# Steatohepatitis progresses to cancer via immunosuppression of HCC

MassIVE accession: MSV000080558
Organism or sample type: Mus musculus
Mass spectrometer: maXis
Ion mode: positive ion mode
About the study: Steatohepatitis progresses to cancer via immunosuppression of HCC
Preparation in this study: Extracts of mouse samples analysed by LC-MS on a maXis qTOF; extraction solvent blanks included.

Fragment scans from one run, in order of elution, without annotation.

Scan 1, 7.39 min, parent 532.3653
(81.0684, 47), (95.0862, 40), (143.0576, 36), (187.1479, 44), (191.1414, 36), (201.0725, 140), (213.1203, 51), (226.1287, 36), (248.0773, 54), (260.1187, 68), (529.3030, 56), (529.3460, 62), (530.3243, 55), (532.3687, 999).

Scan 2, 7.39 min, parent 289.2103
(118.9200, 378), (136.9268, 260), (144.0863, 269), (154.9425, 697), (172.9521, 487), (190.9617, 403), (192.9555, 386), (210.9665, 705), (217.8424, 260), (255.7920, 294), (256.1339, 512), (265.1343, 999), (267.1081, 403), (289.2147, 831).

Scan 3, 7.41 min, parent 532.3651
(81.0729, 57), (133.0991, 46), (155.0831, 46), (171.1133, 44), (201.0669, 224), (213.1140, 48), (226.1319, 59), (243.0936, 74), (260.1129, 71), (529.3357, 64), (529.3613, 80), (530.2983, 50), (530.3634, 80), (532.3654, 999).

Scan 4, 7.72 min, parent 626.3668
(138.1394, 100), (207.0060, 111), (215.1500, 108), (225.0133, 162), (286.0044, 143), (286.0633, 663), (287.0718, 96), (292.2980, 358), (293.3009, 174), (310.3091, 125), (534.3163, 358), (579.2623, 96), (624.4636, 199), (626.3630, 999).

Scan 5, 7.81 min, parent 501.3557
(95.0887, 42), (121.1021, 48), (139.1502, 37), (223.1637, 40), (239.1892, 34), (295.1273, 38), (313.2713, 80), (443.2298, 34), (447.2350, 65), (463.3462, 57), (499.2772, 56), (499.2978, 72), (499.3401, 153), (501.3521, 999).

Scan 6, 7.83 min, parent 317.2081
(97.0307, 55), (143.0482, 59), (164.1004, 50), (191.1833, 57), (195.0647, 73), (218.0635, 57), (224.0249, 59), (241.0943, 68), (282.8091, 68), (286.1656, 50), (288.0780, 50), (293.1548, 77), (301.2295, 57), (317.2070, 999).

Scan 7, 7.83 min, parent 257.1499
(118.9233, 80), (131.0050, 92), (133.1404, 76), (139.0533, 97), (175.1218, 101), (212.1019, 105), (213.9646, 126), (215.1094, 118), (220.0441, 109), (232.1454, 97), (257.1514, 999).

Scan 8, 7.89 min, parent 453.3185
(115.0379, 53), (136.1207, 33), (153.0542, 29), (168.0271, 26), (179.0821, 27), (205.1317, 26), (322.1206, 28), (347.1995, 26), (357.2790, 29), (359.2469, 34), (362.2253, 27), (397.2566, 29), (451.3632, 35), (453.3176, 999).

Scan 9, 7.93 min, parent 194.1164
(117.9376, 125), (135.0420, 386), (164.9783, 73), (172.0340, 36), (194.1150, 999).

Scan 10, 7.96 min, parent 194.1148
(135.0439, 122), (136.0461, 61), (155.9619, 74), (159.0485, 119), (165.0059, 96), (170.9539, 55), (176.0829, 64), (189.0424, 55), (194.1164, 999).

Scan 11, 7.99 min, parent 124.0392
(83.0595, 33), (124.0389, 999).

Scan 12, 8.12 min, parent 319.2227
(119.0835, 73), (123.0804, 76), (157.1042, 217), (163.1485, 79), (167.0334, 113), (180.0218, 211), (205.1175, 70), (216.1467, 101), (247.2418, 82), (260.1176, 110), (306.1894, 86), (317.2045, 300), (317.2438, 110), (319.2228, 999).

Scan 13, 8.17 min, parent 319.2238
(97.0646, 250), (158.0303, 304), (160.0118, 187), (173.0988, 187), (209.0507, 226), (219.0267, 195), (231.1454, 289), (244.1294, 242), (265.1249, 211), (279.1645, 289), (280.1026, 187), (306.1904, 437), (313.1815, 226), (317.2113, 999).

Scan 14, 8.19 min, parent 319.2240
(134.9887, 111), (137.0849, 111), (169.1995, 169), (185.0845, 154), (206.0627, 115), (231.1043, 138), (259.0872, 123), (274.1635, 119), (281.1572, 150), (296.6849, 127), (314.6995, 146), (317.2052, 284), (317.2463, 188), (319.2261, 999).

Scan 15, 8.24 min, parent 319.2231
(81.0725, 137), (136.9295, 128), (145.0636, 124), (163.1536, 145), (177.1667, 162), (186.1048, 137), (210.9698, 128), (230.0901, 132), (275.1466, 128), (277.1231, 154), (282.0885, 158), (309.1750, 128), (317.2625, 137), (319.2215, 999).

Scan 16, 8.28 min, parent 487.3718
(95.0882, 29), (121.1078, 27), (149.1338, 41), (217.0854, 29), (313.2710, 37), (341.3028, 65), (342.1969, 28), (343.3064, 77), (466.3189, 75), (469.3133, 70), (471.2636, 31), (484.3331, 136), (485.3291, 142), (487.3749, 999).

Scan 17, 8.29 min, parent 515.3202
(131.0879, 49), (135.0440, 52), (155.0108, 60), (163.1149, 52), (173.0188, 59), (191.0456, 62), (327.2865, 90), (340.2915, 137), (482.3313, 72), (508.8520, 50), (513.2755, 50), (513.3196, 96), (513.3622, 72), (515.3175, 999).

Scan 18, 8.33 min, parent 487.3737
(83.0511, 37), (184.0445, 34), (213.1534, 44), (236.0587, 33), (279.2262, 41), (313.2782, 43), (318.3295, 40), (342.3094, 85), (343.3062, 51), (466.3277, 41), (484.3223, 78), (485.3210, 222), (485.3590, 77), (487.3755, 999).

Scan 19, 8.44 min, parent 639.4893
(195.1394, 67), (321.2064, 323), (339.2178, 999), (340.2225, 121), (357.2298, 785), (358.2323, 212), (375.1904, 66), (375.2412, 396), (376.2510, 137), (457.3026, 60), (512.3697, 71), (624.4013, 71), (636.4509, 60), (639.4846, 550).

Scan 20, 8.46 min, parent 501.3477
(173.0317, 50), (184.0790, 51), (205.1523, 63), (208.0330, 57), (208.0662, 53), (247.0431, 47), (327.2868, 542), (328.2985, 232), (347.2290, 77), (351.1790, 57), (463.3579, 53), (499.3260, 341), (499.3646, 245), (501.3503, 999).

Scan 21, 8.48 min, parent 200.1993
(83.0870, 134), (84.0813, 137), (95.0888, 83), (148.9651, 71), (151.0567, 74), (156.9816, 60), (182.9574, 74), (197.9828, 54), (200.1984, 999).

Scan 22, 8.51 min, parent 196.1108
(81.0724, 88), (82.0745, 110), (85.0664, 128), (93.0704, 220), (95.0879, 132), (107.0741, 99), (130.9676, 88), (131.0027, 194), (135.0959, 132), (147.1150, 102), (149.0115, 417), (163.1105, 99), (185.0275, 146), (196.1110, 999).

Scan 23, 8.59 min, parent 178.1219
(86.0877, 108), (91.0545, 84), (119.0505, 138), (145.0670, 72), (167.0212, 51), (178.1191, 999).

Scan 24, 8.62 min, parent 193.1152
(110.9751, 486), (120.0811, 594), (130.9984, 378), (135.0361, 675), (141.0052, 999), (149.0083, 540), (149.0781, 486), (172.0616, 891).

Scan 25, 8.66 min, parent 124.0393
(80.0508, 26), (124.0389, 999).

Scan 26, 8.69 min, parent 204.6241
(81.0710, 288), (93.0730, 68), (95.0839, 80), (97.1042, 86), (113.0986, 71), (121.1059, 225), (125.0998, 110), (131.0025, 237), (149.0113, 848), (149.1312, 95), (167.0224, 305), (184.1098, 139), (193.1164, 999), (202.1172, 400).

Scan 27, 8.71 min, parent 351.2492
(83.0869, 30), (153.1234, 18), (213.0793, 23), (261.2216, 15), (307.1625, 15), (311.1873, 35), (313.1144, 15), (329.1950, 17), (341.3004, 18), (348.2420, 19), (348.7385, 76), (349.2429, 104), (349.7411, 30), (351.2484, 999).

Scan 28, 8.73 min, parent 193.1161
(123.1150, 237), (129.8452, 161), (131.0019, 356), (132.9939, 203), (135.0420, 195), (136.0434, 102), (143.9688, 110), (149.0122, 999), (151.9523, 144), (184.1137, 161), (190.1149, 229), (193.1167, 711).

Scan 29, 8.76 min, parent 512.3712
(109.1023, 40), (112.0279, 47), (130.9993, 50), (230.1341, 146), (311.1861, 245), (329.1963, 147), (341.3043, 178), (342.3027, 46), (348.2400, 999), (348.7438, 455), (349.2472, 103), (509.3819, 53), (510.3882, 113), (512.3741, 119).

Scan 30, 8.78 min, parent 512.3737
(97.0985, 59), (230.1291, 69), (293.1801, 64), (311.1862, 244), (329.2011, 210), (341.2999, 354), (348.2413, 999), (348.7423, 276), (349.2441, 122), (350.2388, 58), (495.2762, 59), (497.3267, 57), (510.3870, 161), (512.3708, 219).

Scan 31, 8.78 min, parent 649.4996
(319.2274, 60), (321.2380, 999), (322.2400, 224), (322.2684, 133), (323.2739, 36), (329.2050, 55), (348.7491, 39), (351.2479, 155), (367.2202, 45), (646.4022, 69), (646.4688, 40), (647.4014, 53), (647.4639, 89), (647.6950, 51).

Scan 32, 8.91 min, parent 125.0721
(115.9614, 165), (122.0189, 200), (125.0724, 999).

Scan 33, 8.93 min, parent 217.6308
(79.0534, 78), (81.0706, 84), (95.0842, 74), (99.0846, 53), (116.9860, 40), (131.0004, 263), (149.0121, 568), (150.0133, 53), (152.0092, 50), (163.0992, 46), (167.0239, 252), (197.1164, 681), (206.1232, 999), (215.1297, 131).

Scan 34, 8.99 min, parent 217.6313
(81.0731, 147), (86.9765, 105), (95.0849, 189), (109.0992, 121), (123.1132, 118), (131.0022, 766), (135.1188, 139), (149.0124, 750), (167.0222, 294), (192.1228, 100), (197.0531, 123), (197.1189, 839), (197.1690, 102), (206.1232, 999).

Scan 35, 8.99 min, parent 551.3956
(95.0850, 79), (112.0295, 120), (149.0131, 92), (206.1238, 212), (243.1407, 211), (313.2745, 100), (319.1877, 86), (337.2025, 151), (338.2010, 74), (374.2595, 999), (374.7577, 778), (375.2580, 256), (549.3793, 173), (549.4178, 77).

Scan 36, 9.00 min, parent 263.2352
(109.0843, 89), (118.0872, 80), (119.0824, 140), (148.1175, 102), (149.1286, 92), (151.1493, 83), (159.1339, 105), (161.1295, 89), (175.1469, 108), (189.0995, 92), (204.1053, 89), (245.2199, 134), (246.2281, 92), (263.2337, 999).

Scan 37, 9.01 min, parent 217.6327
(81.0711, 112), (93.0719, 61), (95.0847, 82), (107.0932, 48), (112.9955, 67), (131.0011, 386), (133.1205, 43), (149.0103, 454), (165.1592, 52), (167.0211, 128), (197.1186, 892), (206.1241, 999), (215.1282, 49), (216.1253, 46).

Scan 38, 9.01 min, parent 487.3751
(117.1043, 34), (132.1045, 48), (185.1357, 33), (197.0755, 39), (226.1416, 32), (234.0899, 46), (249.1798, 35), (277.2131, 37), (313.2770, 33), (319.1877, 37), (367.1833, 39), (485.2886, 159), (485.3246, 429), (487.3701, 999).

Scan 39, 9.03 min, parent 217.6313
(81.0699, 98), (83.0864, 36), (88.8889, 43), (95.0841, 118), (109.0998, 86), (131.0012, 344), (135.1153, 40), (149.0126, 385), (167.0198, 301), (197.1177, 998), (198.1196, 88), (206.1244, 999), (207.1218, 42), (215.1280, 132).

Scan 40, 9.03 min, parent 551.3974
(131.0032, 34), (149.0095, 38), (197.1185, 84), (206.1243, 60), (243.1415, 43), (263.2322, 45), (313.2727, 39), (319.1910, 58), (337.2028, 262), (338.2040, 61), (374.2570, 999), (374.7579, 442), (375.2610, 103), (551.3972, 110).

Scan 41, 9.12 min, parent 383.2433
(95.0866, 190), (97.0661, 195), (123.1157, 360), (147.1136, 260), (161.1375, 210), (245.2247, 270), (263.2427, 375), (264.2374, 470), (333.1511, 255), (335.1619, 999), (336.1678, 634), (353.1721, 310), (381.3055, 270), (381.3327, 315).

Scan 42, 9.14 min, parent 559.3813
(243.0182, 179), (263.2341, 285), (279.2291, 223), (335.1637, 625), (337.2698, 195), (374.2618, 273), (382.2483, 201), (383.2442, 354), (383.7425, 416), (409.2034, 522), (410.2025, 190), (556.3776, 246), (557.3796, 999), (557.4567, 206).

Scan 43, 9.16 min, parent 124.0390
(123.0584, 148), (123.0938, 61), (124.0388, 846), (124.0645, 41), (124.0862, 999).

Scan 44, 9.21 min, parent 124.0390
(123.0553, 140), (123.0868, 52), (124.0400, 999), (124.0638, 80), (124.0871, 481), (124.1187, 39).

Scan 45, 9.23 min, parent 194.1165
(135.0452, 230), (194.1128, 999).

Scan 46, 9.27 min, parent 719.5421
(337.2045, 65), (363.2479, 36), (365.2645, 320), (366.2749, 53), (367.2731, 67), (368.2545, 126), (368.7661, 56), (374.2554, 140), (377.2644, 999), (378.2651, 198), (543.4256, 43), (545.3992, 209), (545.8966, 56), (551.8964, 36).

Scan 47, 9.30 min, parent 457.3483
(119.0859, 77), (165.0916, 49), (169.1078, 53), (233.1953, 54), (250.1164, 56), (301.2543, 73), (331.2692, 58), (374.2415, 56), (415.2212, 52), (427.2567, 49), (455.2220, 52), (455.2785, 52), (455.3421, 50), (457.3468, 999).

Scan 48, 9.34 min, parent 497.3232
(98.9849, 172), (111.1183, 107), (125.0944, 142), (140.0666, 320), (155.0093, 999), (173.0193, 657), (229.0454, 909), (249.2641, 126), (409.2375, 92), (423.2852, 287), (462.2691, 107), (494.3300, 126), (495.3533, 100), (497.3272, 972).

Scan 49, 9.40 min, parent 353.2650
(81.0655, 51), (112.0264, 56), (114.0219, 60), (133.1030, 54), (159.0845, 49), (237.1388, 70), (245.2247, 63), (321.1325, 66), (329.1614, 114), (330.7201, 54), (331.2106, 74), (338.2845, 54), (351.2663, 83), (353.2630, 999).

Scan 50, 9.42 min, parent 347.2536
(93.0558, 60), (94.0580, 87), (112.0287, 62), (122.0317, 70), (122.0866, 84), (313.2592, 78), (314.2750, 60), (327.1550, 74), (327.2544, 68), (327.3394, 64), (331.2153, 93), (344.1709, 70), (345.2344, 115), (347.2531, 999).

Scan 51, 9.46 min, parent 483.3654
(115.0372, 58), (180.0659, 16), (193.1604, 16), (224.0640, 19), (244.1446, 16), (258.1580, 21), (262.1510, 16), (269.1829, 17), (328.2747, 18), (391.3103, 16), (480.2664, 16), (481.2719, 32), (481.3634, 272), (483.3648, 999).

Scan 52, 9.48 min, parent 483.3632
(115.0366, 84), (238.2357, 12), (258.1568, 29), (279.2260, 17), (282.0588, 11), (314.2151, 16), (319.2168, 12), (350.7543, 17), (391.3194, 21), (467.3693, 16), (481.2340, 11), (481.3075, 39), (481.3630, 172), (483.3653, 999).

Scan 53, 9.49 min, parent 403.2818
(106.0604, 78), (196.0222, 82), (236.1510, 187), (245.1477, 213), (257.1623, 87), (264.2401, 80), (302.2100, 73), (350.2579, 117), (351.2566, 190), (401.2610, 91), (401.2892, 126), (401.3415, 144), (401.3703, 82), (403.2833, 999).

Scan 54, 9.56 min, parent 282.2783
(83.0239, 64), (111.0788, 133), (111.1136, 80), (126.0141, 76), (145.0475, 69), (149.1366, 64), (163.1526, 126), (198.1877, 76), (215.1042, 69), (236.1334, 69), (248.2484, 80), (265.2565, 110), (265.2664, 115), (282.2813, 999).

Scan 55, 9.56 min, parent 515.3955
(223.0479, 146), (231.1420, 160), (313.2040, 88), (331.2134, 171), (332.2191, 64), (350.2566, 999), (350.7613, 522), (351.2588, 165), (352.2620, 49), (359.7595, 54), (512.2892, 85), (512.3304, 50), (513.3537, 447), (515.3929, 305).

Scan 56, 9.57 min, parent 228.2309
(83.0883, 71), (90.9759, 81), (129.9803, 79), (131.0063, 62), (132.0029, 84), (143.0046, 81), (159.0860, 54), (165.2048, 68), (167.0188, 76), (174.0576, 49), (195.1213, 46), (213.1364, 100), (223.0481, 71), (228.2293, 999).

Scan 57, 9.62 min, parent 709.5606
(353.2657, 999), (354.2680, 198), (355.2733, 26), (363.2648, 32), (363.7668, 30), (376.2693, 20), (379.2812, 858), (380.2843, 178), (381.2863, 25), (528.4044, 28), (528.9052, 24), (541.4147, 26).

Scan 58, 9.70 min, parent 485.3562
(95.0858, 33), (197.0792, 92), (198.0870, 33), (203.0717, 26), (291.2253, 33), (321.2755, 147), (322.2791, 32), (451.2904, 24), (482.3173, 27), (482.3715, 31), (483.3043, 85), (483.3577, 144), (483.3718, 135), (485.3582, 999).

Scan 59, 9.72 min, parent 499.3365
(106.0669, 37), (116.0708, 22), (140.0667, 117), (155.0082, 26), (155.1043, 21), (229.0525, 26), (307.2736, 20), (479.3843, 34), (496.3790, 22), (497.2791, 107), (497.3274, 84), (497.3571, 73), (497.4020, 18), (499.3382, 999).

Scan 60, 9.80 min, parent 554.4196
(131.0016, 30), (207.1329, 45), (223.0508, 40), (244.1509, 160), (321.2099, 54), (339.2192, 249), (340.2232, 52), (357.2329, 73), (376.2729, 999), (376.7750, 501), (377.2759, 104), (378.2715, 37), (413.2576, 30), (554.4202, 248).

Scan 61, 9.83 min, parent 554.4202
(112.0299, 42), (131.0017, 29), (149.0116, 30), (223.0484, 33), (244.1508, 115), (321.2067, 46), (339.2190, 220), (340.2246, 31), (357.2293, 44), (376.2715, 999), (376.7737, 479), (377.2751, 104), (413.2578, 31), (554.4193, 246).

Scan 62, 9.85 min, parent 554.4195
(131.0016, 31), (207.1330, 40), (223.0470, 32), (244.1492, 65), (321.2098, 51), (339.2166, 140), (339.2867, 28), (340.2268, 46), (357.2279, 57), (376.2722, 999), (376.7755, 512), (377.2752, 126), (378.2746, 51), (554.4185, 305).

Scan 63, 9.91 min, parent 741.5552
(265.2495, 145), (355.1953, 96), (379.2812, 458), (380.2846, 999), (381.2869, 679), (382.2883, 119), (384.2570, 93), (385.2602, 200), (411.2159, 115), (413.2182, 169), (480.2787, 93), (562.4075, 118), (563.4052, 223), (563.9131, 184).

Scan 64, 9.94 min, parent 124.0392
(79.0554, 53), (124.0398, 999).

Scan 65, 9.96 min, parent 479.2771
(80.0541, 53), (93.0719, 52), (105.0743, 69), (120.0207, 46), (124.0413, 48), (135.1176, 40), (159.0827, 41), (201.0939, 49), (251.0401, 52), (323.2055, 42), (441.3495, 49), (459.3514, 66), (477.3801, 58), (479.2757, 999).

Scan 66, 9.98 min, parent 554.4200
(131.0008, 143), (244.1532, 98), (253.1578, 98), (321.2095, 107), (339.2203, 441), (340.2265, 104), (357.2338, 122), (358.2419, 54), (376.2739, 999), (376.7741, 643), (377.2747, 174), (378.2667, 54), (552.3824, 68), (554.4174, 315).

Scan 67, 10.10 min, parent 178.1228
(91.0577, 97), (100.9893, 79), (119.0449, 236), (135.0626, 72), (137.0840, 72), (170.9758, 79), (178.1202, 999).

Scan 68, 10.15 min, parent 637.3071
(147.1150, 103), (239.0456, 65), (337.0219, 215), (393.0830, 139), (394.0927, 84), (469.1185, 32), (525.1839, 116), (526.1817, 37), (581.2417, 538), (582.2479, 231), (583.2449, 40), (634.4506, 29), (635.4720, 58), (637.3063, 999).

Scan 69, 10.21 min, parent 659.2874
(301.2160, 9), (339.2873, 112), (340.2868, 52), (341.2960, 6), (582.2473, 5), (638.3112, 7), (639.3101, 17), (640.4608, 5), (655.4478, 7), (656.4462, 6), (656.4844, 9), (657.4341, 12), (657.4740, 11), (659.2870, 999).

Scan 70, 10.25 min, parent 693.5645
(337.0289, 36), (339.2857, 97), (379.2732, 54), (379.3155, 32), (581.2523, 36), (637.3058, 181), (638.3017, 37), (659.2945, 62), (690.4623, 46), (690.5051, 87), (690.5616, 34), (691.3572, 40), (691.5062, 169), (693.5643, 999).

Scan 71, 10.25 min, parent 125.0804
(84.0435, 999), (84.9599, 846).

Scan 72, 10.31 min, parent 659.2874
(184.0741, 38), (247.2385, 75), (248.2452, 55), (265.2519, 73), (266.2614, 32), (311.2918, 999), (312.2951, 191), (329.3052, 37), (351.2958, 33), (399.2431, 31), (656.4203, 45), (656.4762, 36), (657.4706, 96), (659.2893, 789).

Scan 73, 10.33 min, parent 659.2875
(135.1164, 36), (165.1658, 40), (247.2416, 64), (265.2520, 66), (266.2512, 36), (311.2910, 834), (312.2958, 188), (329.3046, 73), (340.2893, 41), (351.2906, 54), (656.4074, 34), (656.4995, 57), (657.4785, 117), (659.2863, 999).

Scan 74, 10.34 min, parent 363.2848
(97.1006, 40), (98.9758, 37), (135.0443, 48), (166.9638, 36), (200.1413, 84), (203.0175, 73), (211.0186, 37), (215.0463, 40), (251.0517, 34), (325.2738, 36), (338.1911, 36), (354.2656, 40), (361.1899, 73), (363.2851, 999).

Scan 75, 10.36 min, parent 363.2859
(158.1089, 34), (179.1188, 34), (221.1157, 26), (266.9930, 22), (287.1616, 27), (297.9278, 28), (333.2441, 30), (335.2868, 24), (345.1745, 23), (360.7830, 31), (361.1410, 21), (361.2831, 47), (361.7113, 27), (363.2865, 999).

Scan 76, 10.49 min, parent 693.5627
(180.0993, 20), (213.9953, 21), (351.2856, 82), (355.2090, 23), (363.2895, 37), (365.2914, 27), (381.2913, 37), (389.1838, 21), (410.2794, 24), (601.5111, 21), (690.4849, 23), (691.4188, 48), (691.5154, 119), (693.5641, 999).

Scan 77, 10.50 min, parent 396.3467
(86.0978, 437), (87.1002, 90), (132.1015, 999), (133.1044, 61), (208.0152, 56), (243.1684, 67), (292.1121, 58), (350.3403, 68), (353.2828, 118), (355.2584, 56), (378.3387, 183), (394.2933, 61), (394.3273, 54), (396.3507, 602).

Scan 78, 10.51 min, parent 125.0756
(78.0392, 155), (83.0526, 131), (84.0295, 226), (84.9575, 113), (99.0694, 208), (102.9506, 178), (116.9688, 184), (125.0785, 999).

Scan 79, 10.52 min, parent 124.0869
(83.4364, 70), (124.0866, 999).

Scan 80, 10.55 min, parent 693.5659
(167.1037, 23), (283.2764, 24), (339.2832, 24), (341.3087, 24), (353.2653, 58), (360.4029, 22), (381.3006, 97), (382.2998, 26), (518.3851, 25), (601.5101, 23), (690.4943, 40), (691.4086, 40), (691.5099, 118), (693.5624, 999).

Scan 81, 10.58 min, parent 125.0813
(77.9521, 166), (84.0469, 90), (116.9730, 95), (125.0823, 999).

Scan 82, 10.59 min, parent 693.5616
(213.0283, 14), (339.2888, 20), (353.2738, 20), (355.2564, 24), (381.2994, 36), (425.2122, 17), (554.8660, 16), (601.5246, 27), (689.5095, 17), (690.3845, 16), (690.4946, 29), (691.4204, 41), (691.5065, 152), (693.5640, 999).

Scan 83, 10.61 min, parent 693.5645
(147.1218, 12), (313.2672, 12), (339.1865, 13), (353.2619, 16), (363.2939, 21), (381.2961, 79), (601.5200, 13), (601.9122, 18), (677.0707, 12), (690.4349, 13), (690.4957, 49), (691.4463, 49), (691.5208, 94), (693.5638, 999).

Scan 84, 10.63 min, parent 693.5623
(145.1008, 19), (311.1377, 17), (354.2690, 19), (381.2956, 38), (465.3113, 16), (601.5086, 16), (601.5283, 18), (618.6786, 17), (660.4702, 17), (690.5106, 30), (691.4083, 29), (691.4516, 53), (691.5007, 60), (693.5634, 999).

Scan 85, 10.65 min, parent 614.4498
(247.2045, 73), (270.2205, 64), (271.2040, 68), (527.3079, 62), (568.7878, 67), (595.4389, 78), (597.4407, 128), (599.4686, 64), (611.3480, 111), (611.4293, 574), (611.5035, 349), (612.4357, 143), (612.4998, 207), (614.4459, 999).

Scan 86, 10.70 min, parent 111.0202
(79.1100, 206), (83.9979, 156), (84.0394, 175), (87.0070, 206), (88.0048, 687), (89.0014, 275), (97.0113, 999), (98.0066, 144), (100.0149, 331), (106.0167, 475), (107.0153, 181), (107.0312, 250), (109.0187, 406).

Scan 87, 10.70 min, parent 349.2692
(125.1289, 60), (135.0009, 82), (172.0825, 92), (183.1140, 57), (187.9972, 54), (227.0892, 67), (243.1703, 51), (254.1375, 70), (264.1489, 70), (270.0753, 79), (290.2013, 76), (305.2416, 76), (332.3058, 114), (349.2687, 999).

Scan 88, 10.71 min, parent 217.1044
(129.0668, 105), (133.9216, 69), (138.0988, 133), (147.1161, 73), (192.1219, 49), (217.1045, 999).

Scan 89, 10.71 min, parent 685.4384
(86.0973, 158), (142.1233, 140), (187.1406, 158), (215.1384, 136), (226.0373, 118), (611.3623, 202), (611.6844, 205), (617.9980, 191), (682.4302, 142), (683.3250, 154), (683.4190, 154), (683.4909, 218), (683.7401, 147), (685.4313, 999).

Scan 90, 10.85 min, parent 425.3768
(109.1022, 235), (123.1168, 203), (135.1131, 195), (137.1277, 207), (161.1367, 215), (163.1431, 150), (175.1458, 175), (206.1621, 158), (215.1828, 223), (250.1509, 138), (288.2569, 130), (368.3502, 154), (407.3669, 191), (425.3812, 999).

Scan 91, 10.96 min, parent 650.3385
(138.0532, 297), (144.0684, 203), (168.0629, 297), (186.0732, 477), (204.0845, 248), (264.2614, 558), (265.2681, 190), (305.0127, 180), (317.0634, 184), (366.1369, 748), (647.3833, 200), (647.4614, 239), (648.4738, 271), (650.3359, 999).
